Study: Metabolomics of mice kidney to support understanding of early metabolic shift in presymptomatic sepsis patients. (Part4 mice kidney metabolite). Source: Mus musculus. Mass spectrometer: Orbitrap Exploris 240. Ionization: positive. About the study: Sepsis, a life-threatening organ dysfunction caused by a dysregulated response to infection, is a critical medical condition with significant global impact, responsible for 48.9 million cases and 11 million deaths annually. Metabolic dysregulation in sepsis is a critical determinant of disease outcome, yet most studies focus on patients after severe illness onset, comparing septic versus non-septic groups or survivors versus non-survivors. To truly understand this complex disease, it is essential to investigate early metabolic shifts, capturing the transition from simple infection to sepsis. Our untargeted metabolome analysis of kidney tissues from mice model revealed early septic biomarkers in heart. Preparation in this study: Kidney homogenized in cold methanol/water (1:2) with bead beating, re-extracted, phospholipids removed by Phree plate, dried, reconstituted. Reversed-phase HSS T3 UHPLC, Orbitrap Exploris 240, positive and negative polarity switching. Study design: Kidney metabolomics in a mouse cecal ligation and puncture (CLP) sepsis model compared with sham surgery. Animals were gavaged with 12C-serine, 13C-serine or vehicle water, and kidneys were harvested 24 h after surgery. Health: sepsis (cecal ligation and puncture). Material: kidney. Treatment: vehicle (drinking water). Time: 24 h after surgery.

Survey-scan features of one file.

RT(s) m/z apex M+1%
383 728.466 2.9e5 -
383 708.395 2.9e5 -
383 417.234 2.5e5 -
384 366.202 1.4e6 16
384 505.256 6.9e5 122
384 634.315 6.5e5 77
384 397.205 6.3e5 -
384 628.691 4.9e5 -
384 235.111 2.8e5 -
384 364.737 2.8e5 -
384 472.349 2.8e5 -
384 757.385 2.6e5 -
384 379.222 1.8e6 -
384 486.779 1.4e6 60
384 332.218 1.4e6 15
384 354.200 9.6e5 19
384 530.315 7.8e5 71
384 562.321 7.4e5 68
384 532.778 6.0e5 -
384 439.267 4.9e5 -
384 442.764 4.6e5 31
384 295.129 4.5e5 -
384 711.873 3.8e5 65
385 620.892 1.1e6 54
385 458.309 1.0e6 -
385 620.641 9.4e5 118
385 163.075 7.3e5 -
385 548.809 3.9e5 -
385 827.854 3.7e5 -
385 664.379 2.8e5 -
385 346.234 2.4e5 -
386 579.293 1.6e6 -
386 306.145 1.4e6 -
386 429.258 9.9e5 -
386 402.233 7.6e5 -
386 464.287 7.0e5 -
386 701.420 5.1e5 -
386 656.435 4.6e5 -
386 408.709 4.0e5 -
386 328.721 3.6e5 -
